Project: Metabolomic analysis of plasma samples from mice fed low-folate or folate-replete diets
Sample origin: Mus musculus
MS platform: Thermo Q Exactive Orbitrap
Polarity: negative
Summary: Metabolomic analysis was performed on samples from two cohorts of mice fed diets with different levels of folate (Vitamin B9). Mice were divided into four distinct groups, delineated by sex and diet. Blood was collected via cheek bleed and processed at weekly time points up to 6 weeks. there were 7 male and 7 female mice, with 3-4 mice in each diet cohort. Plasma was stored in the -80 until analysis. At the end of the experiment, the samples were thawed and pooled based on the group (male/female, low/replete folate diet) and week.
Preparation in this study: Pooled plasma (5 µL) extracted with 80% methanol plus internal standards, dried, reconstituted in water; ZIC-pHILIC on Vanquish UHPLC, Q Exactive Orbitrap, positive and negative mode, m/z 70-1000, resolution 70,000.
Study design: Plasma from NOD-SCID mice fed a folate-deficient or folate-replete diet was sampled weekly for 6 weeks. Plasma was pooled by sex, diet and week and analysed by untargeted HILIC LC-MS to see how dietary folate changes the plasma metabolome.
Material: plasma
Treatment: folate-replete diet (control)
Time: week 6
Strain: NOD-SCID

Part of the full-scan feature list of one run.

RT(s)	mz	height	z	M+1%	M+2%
15	139.007	4.1e5	-	-	-
26	132.057	5.1e4	-	-	-
39	143.916	4.8e4	-	-	-
43	143.108	3.6e5	-	-	-
44	139.007	4.1e5	-	-	-
46	125.900	5.5e4	-	-	-
51	143.108	3.4e5	-	-	-
57	114.936	2.4e5	-	-	-
60	196.867	7.4e4	-	-	-
60	125.900	7.2e4	-	-	-
66	143.108	3.5e5	-	-	-
72	125.900	7.0e4	-	-	-
77	214.833	6.4e4	-	-	-
77	310.903	5.2e4	-	-	-
81	292.892	8.0e4	-	-	-
81	474.844	7.8e4	-	-	-
81	125.900	6.3e4	-	-	-
83	107.934	8.4e4	-	-	-
83	194.869	7.8e4	-	-	-
83	212.835	5.8e4	-	-	-
88	205.833	4.2e4	-	-	-
89	367.014	7.9e4	-	-	-
89	167.837	5.3e4	-	-	-
90	296.086	1.9e5	2	36	-
90	366.015	1.0e5	-	-	-
90	907.539	5.6e4	-	-	-
91	297.085	1.3e5	-	-	-
91	106.041	9.6e4	-	-	-
91	461.250	7.8e4	2	74	-
91	501.766	7.1e4	-	-	-
91	479.321	4.8e4	-	-	-
92	534.303	3.9e5	1	26	-
92	736.524	3.3e5	1	46	-
92	98.398	3.1e5	-	-	-
92	277.720	2.7e5	-	-	-
92	909.556	2.0e5	1	49	-
92	881.525	1.9e5	1	59	-
92	98.510	1.6e5	-	-	-
92	769.508	1.5e5	-	-	-
92	125.900	1.2e5	-	-	-
92	669.076	1.1e5	-	-	-
92	911.569	9.8e4	1	41	-
92	98.396	9.6e4	-	-	-
92	280.743	9.5e4	-	-	-
92	772.530	9.0e4	-	-	-
92	506.272	8.9e4	-	-	-
92	499.751	8.5e4	-	-	-
92	95.283	8.0e4	-	-	-
92	96.398	7.5e4	-	-	-
92	913.585	7.3e4	-	-	-
92	653.519	6.1e4	-	-	-
92	855.510	5.9e4	-	-	-
93	833.524	4.2e5	1	54	21
93	279.735	3.7e5	-	-	-
93	626.275	3.2e5	1	35	-
93	473.284	2.8e5	1	34	-
93	574.455	2.3e5	-	-	-
93	533.459	2.3e5	-	-	-
93	773.540	2.1e5	1	75	-
93	456.275	2.0e5	-	-	-
93	266.226	1.9e5	2	44	-
93	653.304	1.7e5	-	-	-
93	901.370	1.2e5	1	58	-
93	697.296	1.1e5	-	-	-
93	553.427	1.1e5	-	-	-
93	287.733	1.0e5	-	-	-
93	671.073	1.0e5	-	-	-
93	265.720	9.1e4	-	-	-
93	871.543	7.4e4	-	-	-
93	668.285	7.3e4	-	-	-
93	487.751	7.2e4	-	-	-
93	655.534	6.7e4	-	-	-
93	667.079	5.2e4	-	-	-
93	96.286	5.1e4	-	-	-
93	478.399	4.7e4	-	-	-
95	861.556	3.8e5	1	59	-
95	561.492	3.0e5	1	38	-
95	250.195	2.9e5	-	-	-
95	328.287	2.7e5	-	-	-
95	434.310	2.4e5	-	-	-
95	618.481	2.3e5	1	39	-
95	590.448	1.8e5	-	-	-
95	616.465	1.8e5	1	33	-
95	780.560	1.8e5	-	-	-
95	739.515	1.5e5	-	-	-
95	498.931	1.3e5	-	-	-
95	93.732	1.2e5	-	-	-
95	326.271	9.1e4	-	-	-
95	505.427	8.8e4	-	-	-
95	296.260	8.3e4	-	-	-
95	284.296	8.1e4	-	-	-
95	605.408	6.0e4	-	-	-
95	105.043	5.3e4	-	-	-
96	284.260	4.1e5	1	13	-
96	282.281	3.7e5	-	-	-
96	573.455	3.0e5	-	-	-
96	264.210	2.6e5	2	41	-
96	529.427	2.4e5	1	45	-
96	96.288	2.0e5	-	-	-
96	254.250	1.9e5	-	-	-
